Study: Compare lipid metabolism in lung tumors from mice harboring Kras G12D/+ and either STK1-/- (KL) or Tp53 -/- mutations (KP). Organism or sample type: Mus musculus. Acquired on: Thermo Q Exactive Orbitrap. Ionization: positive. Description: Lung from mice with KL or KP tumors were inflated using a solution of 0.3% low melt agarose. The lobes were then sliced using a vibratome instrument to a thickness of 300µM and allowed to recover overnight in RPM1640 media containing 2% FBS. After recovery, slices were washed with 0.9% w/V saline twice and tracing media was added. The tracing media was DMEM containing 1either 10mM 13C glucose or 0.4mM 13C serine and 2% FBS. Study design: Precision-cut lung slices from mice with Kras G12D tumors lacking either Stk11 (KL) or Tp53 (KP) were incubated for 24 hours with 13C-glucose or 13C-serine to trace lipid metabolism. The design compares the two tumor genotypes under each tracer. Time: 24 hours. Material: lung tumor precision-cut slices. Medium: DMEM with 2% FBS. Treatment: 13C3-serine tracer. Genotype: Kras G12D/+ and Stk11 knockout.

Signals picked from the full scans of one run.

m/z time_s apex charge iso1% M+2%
345.087 89 7.7e5 1 23 -
348.070 90 1.2e6 1 37 -
262.981 91 6.3e5 - - -
396.009 96 6.2e5 - - -
376.732 97 9.5e5 - - -
453.967 97 6.1e5 - - -
268.104 97 2.1e6 1 27 -
270.110 98 6.6e5 - - -
260.815 98 6.0e5 - - -
254.824 98 3.4e6 - - -
430.696 98 3.3e6 - - -
372.738 98 3.0e6 - - -
258.817 98 2.5e6 - - -
314.779 98 2.1e6 - - -
548.610 98 1.7e6 - - -
428.699 98 1.5e6 - - -
256.821 99 4.9e6 - - -
374.735 99 2.5e6 - - -
490.652 99 2.5e6 - - -
434.690 99 1.7e6 - - -
370.740 99 1.5e6 - - -
492.649 99 1.5e6 - - -
316.776 99 1.4e6 - - -
610.563 99 6.4e5 - - -
552.604 99 6.2e5 - - -
432.693 99 3.1e6 - - -
488.655 99 2.1e6 - - -
546.613 100 1.4e6 - - -
312.782 100 1.3e6 - - -
550.608 100 1.2e6 - - -
486.658 100 9.0e5 - - -
604.572 100 8.2e5 - - -
606.569 100 1.3e6 - - -
608.566 100 1.1e6 - - -
494.646 100 7.3e5 - - -
340.047 100 6.9e5 - - -
666.525 100 6.2e5 - - -
278.868 101 1.6e6 - - -
454.741 101 1.1e6 - - -
398.779 101 1.1e6 - - -
448.667 101 7.8e5 - - -
272.794 101 7.7e5 - - -
596.699 101 7.6e5 - - -
506.626 101 7.5e5 - - -
504.629 101 7.2e5 - - -
388.711 101 7.1e5 - - -
564.585 101 6.3e5 - - -
514.696 101 6.2e5 - - -
452.743 101 5.9e5 - - -
562.587 101 5.7e5 - - -
478.785 101 1.6e6 - - -
396.782 101 1.6e6 - - -
280.865 101 1.4e6 - - -
304.909 101 1.1e6 - - -
394.785 101 9.4e5 - - -
538.741 101 8.2e5 - - -
446.670 101 7.8e5 - - -
271.964 101 7.6e5 - - -
594.702 101 7.0e5 - - -
512.699 101 6.8e5 - - -
678.702 101 5.9e5 - - -
420.826 102 2.4e6 - - -
338.050 102 2.1e6 - - -
536.744 102 1.0e6 - - -
456.738 102 8.4e5 - - -
336.826 102 6.7e5 - - -
500.832 102 1.5e6 - - -
360.871 102 1.4e6 - - -
618.747 102 9.8e5 - - -
668.832 102 7.6e5 - - -
722.797 102 6.3e5 - - -
390.709 102 6.1e5 - - -
468.915 103 3.9e6 - - -
442.874 103 3.6e6 1 8 -
418.829 103 2.0e6 - - -
362.868 103 1.4e6 - - -
446.868 103 1.1e6 - - -
338.823 103 9.6e5 - - -
562.785 103 8.3e5 - - -
620.744 103 7.9e5 - - -
726.791 103 6.9e5 - - -
270.797 103 6.5e5 - - -
572.655 103 5.7e5 - - -
502.830 103 2.0e6 - - -
302.912 103 1.4e6 - - -
422.824 103 1.2e6 - - -
480.782 103 9.4e5 - - -
328.954 103 8.9e5 - - -
436.800 103 7.4e5 - - -
676.705 103 6.5e5 - - -
524.877 104 2.5e6 - - -
690.880 104 1.5e6 1 14 -
560.788 104 1.4e6 - - -
642.791 104 1.2e6 - - -
724.794 104 1.2e6 - - -
504.827 104 9.5e5 - - -
654.969 104 4.4e6 1 15 -
630.924 104 3.0e6 - - -
526.874 104 2.3e6 1 11 -
666.835 104 1.4e6 1 11 -
664.838 104 1.2e6 1 15 -
558.791 104 8.4e5 - - -
470.912 104 6.2e5 - - -
550.918 105 2.4e6 - - -
712.927 105 2.3e6 1 16 60
608.877 105 1.9e6 - - -
584.833 105 1.7e6 1 12 -
476.788 105 9.4e5 - - -
644.788 105 8.8e5 - - -
738.968 105 8.7e5 - - -
610.874 105 7.2e5 - - -
702.747 105 6.9e5 - - -
274.964 105 6.1e5 - - -
466.918 105 6.0e6 1 10 -
384.915 105 3.6e6 - - -
736.972 105 2.8e6 - - -
326.957 105 2.7e6 - - -
632.921 105 2.0e6 - - -
746.842 105 9.1e5 - - -
400.889 105 9.0e5 - - -
458.848 105 8.5e5 - - -
435.008 105 7.5e5 - - -
616.750 105 6.1e5 - - -
476.947 105 5.9e5 - - -
574.963 106 2.3e6 - - -
582.835 106 1.5e6 1 10 -
600.807 106 6.2e5 - - -
624.851 106 5.9e5 - - -
444.871 106 3.4e6 - - -
516.011 106 3.4e6 1 22 -
386.912 106 2.4e6 - - -
606.880 106 2.0e6 1 15 -
271.002 106 1.0e6 - - -
586.830 106 8.5e5 - - -
640.794 106 8.2e5 - - -
700.750 106 8.0e5 - - -
540.851 106 6.3e5 - - -
566.892 106 6.1e5 - - -
648.895 106 5.7e5 - - -
548.922 107 3.9e6 1 14 -
262.925 107 2.3e6 - - -
688.883 107 1.6e6 - - -
352.004 107 1.2e6 1 28 -
500.992 107 1.2e6 - - -
426.931 107 8.6e5 - - -
748.838 107 8.5e5 - - -
460.845 107 8.5e5 - - -
528.871 107 7.0e5 - - -
656.965 108 1.3e6 - - -
418.989 108 1.3e6 - - -
508.934 108 7.2e5 - - -
646.899 108 6.8e5 - - -
434.803 108 6.0e5 - - -
545.018 108 5.9e5 - - -
254.983 108 2.0e6 - - -
670.943 108 7.5e5 - - -
542.848 108 7.4e5 - - -
261.131 108 6.5e5 - - -
299.009 109 2.8e6 - - -
326.056 109 1.9e6 1 14 -
573.969 109 1.0e6 - - -
298.025 109 9.4e5 - - -
680.017 109 9.1e5 - - -
342.931 109 6.4e5 - - -
260.928 109 6.3e6 - - -
482.892 109 1.3e6 - - -
340.072 109 1.1e6 - - -
484.890 109 1.0e6 - - -
582.995 109 7.6e5 - - -
518.803 109 6.0e5 - - -
391.121 110 1.2e6 - - -
564.896 110 8.5e5 - - -
276.902 110 8.0e5 - - -
679.013 110 5.3e6 - - -
506.937 110 2.2e6 - - -
424.934 110 1.9e6 - - -
427.088 110 6.6e5 - - -
402.886 110 6.0e5 - - -
434.008 111 3.4e6 - - -
333.992 111 7.1e5 - - -
608.104 111 7.0e5 - - -
598.014 112 1.9e6 - - -
419.153 112 1.3e6 - - -
355.046 112 7.4e5 1 21 -
444.098 112 2.1e6 1 15 -
526.101 112 1.9e6 - - -
285.975 112 9.1e5 - - -
290.086 112 6.0e5 1 30 -
378.069 113 2.7e6 1 11 -
384.077 113 1.2e6 - - -
463.015 113 5.9e5 - - -
537.195 113 4.7e6 1 16 -
302.074 113 3.5e6 - - -
366.975 113 3.4e6 - - -
530.982 113 3.3e6 - - -
588.940 113 1.3e6 1 17 39
300.946 113 7.6e5 - - -
694.987 113 7.2e5 - - -
392.105 114 1.1e6 - - -
612.984 115 1.5e6 - - -
448.143 115 1.1e6 - - -
286.970 115 1.0e6 - - -
282.096 115 8.5e5 - - -
448.978 117 4.7e6 - - -
283.115 117 7.0e5 - - -
284.993 117 1.1e6 - - -
295.115 119 8.9e5 - - -
538.969 119 8.0e5 - - -
299.089 120 8.2e5 1 16 -
313.105 121 7.3e5 - - -
292.960 121 1.5e6 - - -
311.089 121 1.1e6 - - -
448.999 121 8.9e5 - - -
308.991 121 6.5e5 - - -
310.040 122 6.2e5 - - -
613.005 122 9.2e5 1 21 -
297.131 122 6.5e5 - - -
531.002 124 1.6e6 - - -
390.994 124 9.8e5 - - -
620.972 126 5.6e5 - - -
456.966 126 8.1e5 - - -
357.131 128 7.1e5 - - -
341.157 128 5.6e5 1 18 -
267.120 129 7.2e5 - - -
279.120 133 6.7e5 - - -
269.135 142 6.1e5 - - -
327.178 145 6.2e5 - - -
344.985 155 1.2e6 - - -
262.982 171 8.3e5 - - -
334.186 226 8.5e5 - - -
266.173 239 2.1e6 1 14 1
336.202 257 1.1e6 - - -
353.232 261 7.3e5 1 21 -
375.214 262 1.4e6 1 23 -
317.211 262 8.8e5 1 22 -
335.222 262 8.3e5 1 20 -
318.191 263 1.2e6 1 16 -
287.244 276 1.2e6 - - -
399.199 280 7.1e5 1 19 -
378.212 285 2.7e6 1 18 -
282.204 289 3.1e6 1 14 -
362.217 289 2.2e6 1 15 -
341.232 292 7.1e5 1 19 -
452.249 293 1.7e6 1 20 -
329.175 293 5.9e5 1 23 -
357.206 293 6.0e5 1 20 -
453.369 295 5.8e5 1 26 -
341.157 295 6.9e5 - - -
516.209 298 3.1e6 1 26 7
336.202 298 6.8e5 1 16 -
552.330 298 1.0e6 1 29 -
343.188 298 9.7e5 1 14 -
279.193 299 7.4e5 1 14 -
449.149 300 9.6e5 1 19 -
466.175 300 8.0e5 1 18 -
335.219 302 1.4e6 1 16 -
330.264 302 8.4e5 1 17 -
277.216 302 7.4e5 1 18 -
295.227 303 1.3e6 1 19 -
387.180 303 1.5e6 1 26 -
550.314 303 6.9e5 1 31 -
383.167 304 1.4e6 1 18 -
293.211 307 2.0e6 1 17 -
311.222 307 6.7e5 1 18 -
333.204 308 5.8e5 1 17 -
327.008 313 1.8e6 1 10 101
263.201 313 9.8e5 1 20 -
331.002 313 6.0e5 1 11 -
313.237 313 1.6e6 1 18 -
269.175 313 6.5e5 1 17 -
302.305 318 8.4e5 1 21 -
644.458 318 6.4e5 1 33 -
271.227 323 9.1e5 - - -
337.105 323 6.0e5 1 19 -
285.242 324 8.8e5 1 19 -
315.195 324 1.7e6 1 22 -
433.331 327 1.6e6 1 29 4
702.500 328 6.5e5 1 36 -
349.237 329 5.8e5 1 21 -
534.319 329 7.5e5 - - -
376.248 330 8.5e5 - - -
552.330 331 8.2e5 1 29 -
325.201 333 5.8e5 1 21 -
317.209 333 1.2e6 1 17 -
344.280 335 1.1e6 1 20 -
734.526 335 8.3e5 1 35 9
319.224 336 3.3e6 1 18 -
381.251 336 1.3e6 1 19 7
326.199 336 1.1e6 1 17 -
690.499 336 1.0e6 1 38 9
446.241 336 8.3e5 1 21 -
409.175 336 6.2e5 1 25 -
331.155 336 5.7e5 1 12 -
387.193 337 5.3e6 1 20 2
295.226 337 2.2e6 1 22 -
277.216 337 2.1e6 1 19 -
402.343 337 1.6e6 1 19 -
646.473 338 1.4e6 1 37 8
289.180 338 1.1e6 1 17 -
357.311 339 5.8e5 1 26 -
311.126 340 2.2e6 1 11 6
685.583 340 1.7e6 1 42 9
602.447 340 1.6e6 1 33 8
270.315 341 2.4e6 1 19 -
594.160 341 6.2e5 1 32 -
309.206 343 6.4e5 1 18 -
271.274 343 2.4e6 1 16 -
558.421 343 1.9e6 1 28 4
327.232 343 6.5e5 1 28 -
293.208 344 9.7e5 - - -
253.216 344 7.8e5 - - -
388.305 344 9.0e5 1 22 -
294.206 344 8.9e5 1 15 -
514.395 345 1.8e6 1 27 -
371.326 345 6.0e5 1 22 -
440.277 345 6.2e5 1 18 -
303.232 347 1.6e6 1 18 -
470.369 347 1.9e6 1 23 4
343.226 347 6.1e5 - - -
327.078 348 1.1e6 1 19 -
426.342 350 1.6e6 1 20 7
279.195 350 8.9e5 1 23 -
253.214 351 2.1e6 1 15 -
355.152 351 2.1e6 1 17 -
328.215 351 2.1e6 1 13 -
349.237 351 9.7e5 1 22 -
323.267 352 1.8e6 1 17 -
528.410 352 7.9e5 1 26 -
389.230 352 6.6e5 1 19 -
748.541 353 1.3e6 1 23 -
291.195 354 4.4e6 1 20 -
382.316 354 1.3e6 1 14 5
331.188 354 1.1e6 1 19 -
428.891 354 9.5e5 1 11 -
644.494 354 9.0e5 1 36 7
724.451 354 5.9e5 1 42 -
430.888 354 2.0e6 1 10 80
321.240 354 7.2e5 1 20 -
434.882 354 5.9e5 1 12 23
600.468 355 1.9e6 1 33 7
355.284 355 1.4e6 1 22 -
680.424 355 9.1e5 1 30 -
556.442 355 3.7e6 1 27 5
297.240 355 2.5e6 1 13 -
704.515 355 2.3e6 1 40 9
399.178 355 1.6e6 1 16 -
484.384 355 9.1e5 1 30 -
292.284 356 4.9e6 1 17 -
377.196 356 4.0e6 1 15 5
372.241 356 2.4e6 1 15 6
636.398 356 1.4e6 1 26 6
490.292 356 9.0e5 - - -
512.415 356 6.2e6 1 29 4
592.372 356 1.9e6 1 26 6
341.305 356 9.2e5 - - -
517.371 356 7.4e5 1 25 -
548.346 357 3.1e6 1 27 5
473.344 357 1.4e6 1 25 -
363.310 357 6.4e6 1 21 2
429.318 357 2.6e6 1 20 -
399.241 357 1.6e6 1 20 -
407.336 357 1.4e6 1 24 -
385.292 357 1.3e6 1 24 -
341.266 357 1.3e6 1 19 -
321.263 357 9.9e5 1 20 -
443.267 357 8.1e5 1 25 -
465.249 358 3.6e6 1 20 4
660.489 358 3.1e6 1 33 7
443.205 358 1.6e6 1 21 4
480.271 358 1.0e6 1 21 -
440.358 358 9.6e5 1 22 -
524.297 358 8.2e5 1 24 -
487.231 358 7.5e5 1 17 -
338.290 358 5.8e5 1 18 -
311.258 359 8.8e5 1 22 -
343.154 359 8.2e5 1 22 -
616.463 360 3.3e6 1 32 7
299.258 360 1.1e6 - - -
365.136 360 6.4e5 1 23 -
437.374 361 1.6e6 1 27 -
277.237 361 1.7e6 1 14 -
396.332 361 7.8e5 1 18 -
378.264 362 2.1e6 1 26 2
269.247 362 1.5e6 1 18 -
274.274 362 9.5e5 1 17 -
288.253 362 2.0e6 1 16 -
335.165 362 1.3e6 1 19 -
357.147 362 1.0e6 1 20 -
572.437 363 3.7e6 1 30 6
490.293 363 2.1e6 1 23 3
466.293 363 6.2e5 1 29 -
349.237 364 1.1e6 1 20 -
297.242 364 7.2e5 1 19 -
343.227 365 5.6e6 1 23 2
365.209 365 3.2e6 1 22 2
325.216 365 1.5e6 1 23 -
528.411 366 3.7e6 1 29 4
307.263 367 6.7e5 1 20 -
415.245 367 5.8e5 1 28 -
299.269 367 5.8e5 - - -
